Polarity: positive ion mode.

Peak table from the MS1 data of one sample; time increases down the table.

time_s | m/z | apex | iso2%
447 | 110.023 | 1.8e1 | -
449 | 128.959 | 3.4e1 | -
450 | 323.094 | 5.6e1 | -
450 | 115.967 | 1.4e1 | -
450 | 121.107 | 1.0e1 | -
450 | 287.073 | 8.1e0 | -
450 | 193.124 | 1.2e1 | -
451 | 172.001 | 1.1e1 | -
452 | 489.368 | 3.0e1 | -
452 | 1098.545 | 2.4e1 | -
452 | 179.148 | 1.7e1 | -
452 | 614.310 | 1.2e1 | -
453 | 507.370 | 5.6e1 | -
453 | 113.967 | 4.6e1 | -
453 | 376.309 | 4.3e1 | -
453 | 369.204 | 2.2e1 | -
453 | 308.104 | 1.8e1 | -
453 | 617.302 | 1.5e1 | -
453 | 100.517 | 1.3e1 | -
453 | 348.279 | 4.7e1 | -
453 | 362.297 | 3.6e1 | -
453 | 712.411 | 2.6e1 | -
453 | 167.151 | 2.3e1 | -
453 | 625.477 | 1.7e1 | -
453 | 882.474 | 8.1e0 | -
454 | 612.305 | 5.6e1 | -
454 | 133.105 | 3.2e1 | -
454 | 151.118 | 1.5e1 | -
454 | 238.070 | 1.3e1 | -
454 | 508.375 | 1.9e1 | -
455 | 376.319 | 3.8e1 | -
455 | 171.106 | 1.6e1 | -
455 | 713.378 | 1.5e1 | -
455 | 169.983 | 8.5e0 | -
455 | 130.974 | 2.4e1 | -
455 | 283.079 | 2.2e1 | -
456 | 718.418 | 2.3e1 | -
456 | 115.970 | 1.4e1 | -
457 | 102.097 | 2.0e1 | -
457 | 386.181 | 1.4e1 | -
457 | 155.000 | 2.9e1 | -
457 | 150.141 | 7.8e0 | -
458 | 105.074 | 3.6e1 | -
459 | 603.326 | 4.6e1 | -
459 | 268.084 | 2.9e1 | -
459 | 489.249 | 1.2e1 | -
459 | 155.113 | 1.2e1 | -
459 | 275.086 | 8.1e0 | -
459 | 135.120 | 5.2e1 | -
459 | 453.279 | 3.6e1 | -
459 | 121.105 | 3.3e1 | -
459 | 866.397 | 2.7e1 | -
459 | 123.084 | 2.3e1 | -
459 | 107.089 | 2.0e1 | -
459 | 328.135 | 1.0e1 | -
459 | 583.366 | 1.0e1 | -
460 | 119.091 | 5.0e1 | -
460 | 270.089 | 2.9e1 | -
460 | 620.321 | 1.0e1 | -
460 | 141.095 | 9.5e0 | -
461 | 102.095 | 2.0e1 | -
461 | 487.253 | 2.6e1 | -
461 | 123.120 | 1.1e1 | -
461 | 137.097 | 9.9e0 | -
462 | 237.152 | 2.6e1 | -
462 | 155.006 | 2.5e1 | -
462 | 750.314 | 2.0e1 | -
462 | 496.228 | 1.7e1 | -
463 | 309.113 | 2.4e1 | -
464 | 158.965 | 5.9e1 | -
464 | 280.102 | 2.3e1 | -
464 | 201.017 | 1.6e1 | -
465 | 237.149 | 2.3e1 | -
466 | 186.959 | 1.7e1 | -
466 | 467.260 | 1.5e1 | -
466 | 328.140 | 1.2e1 | -
466 | 275.211 | 2.3e1 | -
468 | 182.992 | 2.4e1 | -
468 | 169.985 | 1.3e1 | -
468 | 143.964 | 1.2e1 | -
470 | 111.524 | 1.2e1 | -
470 | 114.974 | 1.0e1 | -
470 | 111.987 | 1.8e1 | -
471 | 201.021 | 2.0e1 | -
471 | 186.964 | 4.1e1 | -
471 | 128.959 | 3.8e1 | -
471 | 155.003 | 2.7e1 | -
472 | 679.286 | 2.0e1 | -
472 | 488.281 | 1.0e1 | -
473 | 257.237 | 5.8e1 | -
473 | 130.970 | 3.0e1 | -
473 | 505.292 | 2.6e1 | -
473 | 641.266 | 1.8e1 | -
473 | 115.972 | 1.1e1 | -
473 | 127.040 | 9.1e0 | -
473 | 231.055 | 8.1e0 | -
474 | 283.246 | 4.3e1 | -
474 | 302.258 | 2.4e1 | -
474 | 623.277 | 1.2e1 | -
474 | 184.987 | 1.1e1 | -
